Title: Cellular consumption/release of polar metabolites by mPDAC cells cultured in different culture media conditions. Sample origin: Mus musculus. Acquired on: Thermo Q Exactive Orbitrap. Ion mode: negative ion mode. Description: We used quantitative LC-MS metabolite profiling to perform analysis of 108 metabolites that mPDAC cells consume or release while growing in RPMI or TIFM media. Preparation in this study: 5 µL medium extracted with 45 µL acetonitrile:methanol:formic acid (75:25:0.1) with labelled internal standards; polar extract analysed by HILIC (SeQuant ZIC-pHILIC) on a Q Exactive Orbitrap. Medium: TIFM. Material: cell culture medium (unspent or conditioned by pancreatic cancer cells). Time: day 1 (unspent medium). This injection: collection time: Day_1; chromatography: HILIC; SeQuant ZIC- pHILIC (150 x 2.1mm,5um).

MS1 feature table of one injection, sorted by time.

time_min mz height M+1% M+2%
9.73 264.074 7.7e4 - -
9.73 277.061 6.8e4 - -
9.73 73.030 3.9e4 - -
9.73 350.360 3.1e4 - -
9.73 464.151 3.0e4 - -
9.73 72.690 2.1e4 - -
9.73 115.929 1.9e4 - -
9.75 127.052 2.5e5 - -
9.75 331.148 2.4e5 - -
9.75 105.039 2.0e5 - -
9.75 149.056 1.2e5 - -
9.75 319.030 7.7e4 - -
9.75 94.991 7.7e4 - -
9.75 94.973 5.8e4 - -
9.75 201.040 5.5e4 - -
9.75 194.908 5.3e4 - -
9.75 526.123 4.8e4 - -
9.75 91.041 4.5e4 - -
9.75 225.063 4.2e4 - -
9.75 238.130 3.8e4 - -
9.75 313.116 3.0e4 - -
9.75 133.015 2.7e4 - -
9.75 99.046 2.6e4 - -
9.75 77.970 2.5e4 - -
9.75 143.302 2.0e4 - -
9.75 85.190 2.0e4 - -
9.77 292.061 1.3e5 - -
9.77 356.092 1.0e5 - -
9.77 336.165 5.3e4 - -
9.77 166.064 4.6e4 - -
9.77 335.004 4.2e4 - -
9.77 103.041 2.8e4 - -
9.77 98.813 2.5e4 - -
9.77 103.005 2.4e4 - -
9.77 320.558 2.3e4 - -
9.77 138.026 2.2e4 - -
9.79 313.096 6.3e4 - -
9.79 382.051 6.3e4 - -
9.79 297.078 6.2e4 - -
9.79 291.133 5.5e4 - -
9.79 492.124 4.6e4 - -
9.79 188.417 2.8e4 - -
9.81 94.978 1.3e5 - -
9.81 87.046 3.8e4 - -
9.81 89.206 2.8e4 - -
9.81 312.354 2.7e4 - -
9.81 115.964 2.5e4 - -
9.81 86.021 2.2e4 - -
9.81 98.940 2.0e4 - -
9.83 149.076 1.5e5 - -
9.83 115.004 9.4e4 - -
9.83 167.045 9.3e4 - -
9.83 121.030 7.5e4 - -
9.83 166.024 5.5e4 - -
9.83 152.084 4.9e4 - -
9.83 116.073 4.0e4 - -
9.83 108.137 2.8e4 - -
9.83 260.754 2.8e4 - -
9.83 188.438 2.6e4 - -
9.83 98.805 2.3e4 - -
9.85 683.181 1.6e5 - -
9.85 146.060 1.3e5 - -
9.85 178.074 9.6e4 - -
9.85 127.007 8.5e4 - -
9.85 123.991 5.5e4 - -
9.85 521.037 5.5e4 - -
9.85 151.077 4.8e4 - -
9.85 418.004 4.0e4 - -
9.85 350.365 3.7e4 - -
9.85 408.048 3.7e4 - -
9.85 128.998 3.4e4 - -
9.85 555.109 3.1e4 - -
9.85 469.739 3.1e4 - -
9.85 395.755 2.7e4 - -
9.85 130.846 2.3e4 - -
9.85 75.796 2.2e4 - -
9.85 140.835 2.1e4 - -
9.87 123.995 1.4e5 - -
9.87 275.095 1.2e5 - -
9.87 128.011 8.7e4 - -
9.87 624.072 7.8e4 - -
9.87 286.062 6.3e4 - -
9.87 124.018 6.0e4 - -
9.87 396.022 5.4e4 - -
9.87 201.073 4.5e4 - -
9.87 107.226 4.1e4 - -
9.87 865.190 3.8e4 - -
9.87 199.002 3.1e4 - -
9.87 205.874 2.4e4 - -
9.87 163.989 2.3e4 - -
9.87 71.795 2.1e4 - -
9.89 499.055 1.6e5 - -
9.89 502.059 1.3e5 - -
9.89 127.062 1.3e5 - -
9.89 108.013 1.3e5 - -
9.89 96.986 1.2e5 - -
9.89 145.069 1.2e5 - -
9.89 115.005 1.1e5 - -
9.89 132.069 1.0e5 - -
9.89 192.020 7.6e4 - -
9.89 123.988 7.6e4 - -
9.89 637.982 7.5e4 - -
9.89 273.082 7.3e4 - -
9.89 123.993 7.1e4 - -
9.89 646.054 6.0e4 - -
9.89 169.100 5.9e4 - -
9.89 124.028 5.6e4 - -
9.89 256.745 3.7e4 - -
9.89 278.099 3.1e4 - -
9.89 436.951 3.0e4 - -
9.89 136.086 2.9e4 - -
9.89 229.046 2.8e4 - -
9.89 682.176 2.7e4 - -
9.89 121.235 2.7e4 - -
9.89 109.042 2.6e4 - -
9.89 146.693 2.3e4 - -
9.89 227.528 2.0e4 - -
9.91 125.008 2.6e5 - -
9.91 119.018 7.3e4 - -
9.91 423.956 7.2e4 - -
9.91 865.167 4.1e4 - -
9.91 629.072 3.1e4 - -
9.91 324.154 2.8e4 - -
9.91 121.110 2.7e4 - -
9.91 104.004 2.6e4 - -
9.91 329.090 2.3e4 - -
9.93 752.094 1.0e5 - -
9.93 127.017 9.5e4 - -
9.93 505.062 6.4e4 - -
9.93 662.399 5.0e4 - -
9.93 749.089 4.9e4 - -
9.93 374.040 4.4e4 - -
9.93 188.426 3.2e4 - -
9.93 271.322 3.1e4 - -
9.93 85.251 2.8e4 - -
9.93 149.316 2.5e4 - -
9.93 97.521 2.4e4 - -
9.93 176.458 2.2e4 - -
9.95 207.992 8.2e4 - -
9.95 874.105 5.1e4 - -
9.95 755.097 5.0e4 - -
9.95 256.063 4.7e4 - -
9.95 630.080 4.6e4 - -
9.95 126.998 4.2e4 - -
9.95 188.106 3.9e4 - -
9.95 185.966 3.2e4 - -
9.95 753.670 3.2e4 - -
9.95 212.053 3.0e4 - -
9.95 224.244 2.6e4 - -
9.95 411.495 2.5e4 - -
9.95 93.974 2.2e4 - -
9.95 187.044 2.1e4 - -
9.95 155.718 2.1e4 - -
9.97 164.001 1.8e5 - -
9.97 128.011 1.2e5 - -
9.97 124.015 1.1e5 - -
9.97 254.024 8.2e4 - -
9.97 877.107 5.5e4 - -
9.97 167.005 5.4e4 - -
9.97 109.239 2.0e4 - -
9.97 75.478 2.0e4 - -
9.99 627.076 7.2e4 - -
9.99 111.948 5.1e4 - -
9.99 127.898 2.6e4 - -
10.01 113.037 1.2e5 - -
10.01 255.032 1.2e5 - -
10.01 125.005 1.2e5 - -
10.01 126.009 1.0e5 - -
10.01 458.183 6.4e4 - -
10.01 80.966 5.8e4 - -
10.01 524.040 5.3e4 - -
10.01 77.015 4.4e4 - -
10.01 774.075 4.2e4 - -
10.01 649.057 3.9e4 - -
10.01 180.118 3.7e4 - -
10.01 117.050 3.6e4 - -
10.01 91.031 3.4e4 - -
10.01 199.956 2.9e4 - -
10.03 245.090 1.6e5 - -
10.03 100.041 1.3e5 - -
10.03 205.037 9.2e4 - -
10.03 134.867 7.1e4 - -
10.03 341.983 2.9e4 - -
10.03 103.005 2.2e4 - -
10.03 143.109 2.1e4 - -
10.05 313.074 5.5e4 - -
10.05 275.121 3.5e4 - -
10.05 341.112 3.0e4 - -
10.05 419.960 3.0e4 - -
10.05 159.552 2.9e4 - -
10.05 382.052 2.0e4 - -
10.07 173.011 1.1e5 - -
10.07 144.068 7.4e4 - -
10.07 132.925 7.3e4 - -
10.07 320.097 6.9e4 - -
10.07 163.036 5.5e4 - -
10.07 177.071 4.7e4 - -
10.07 104.055 4.1e4 - -
10.07 223.052 2.9e4 - -
10.07 399.026 2.5e4 - -
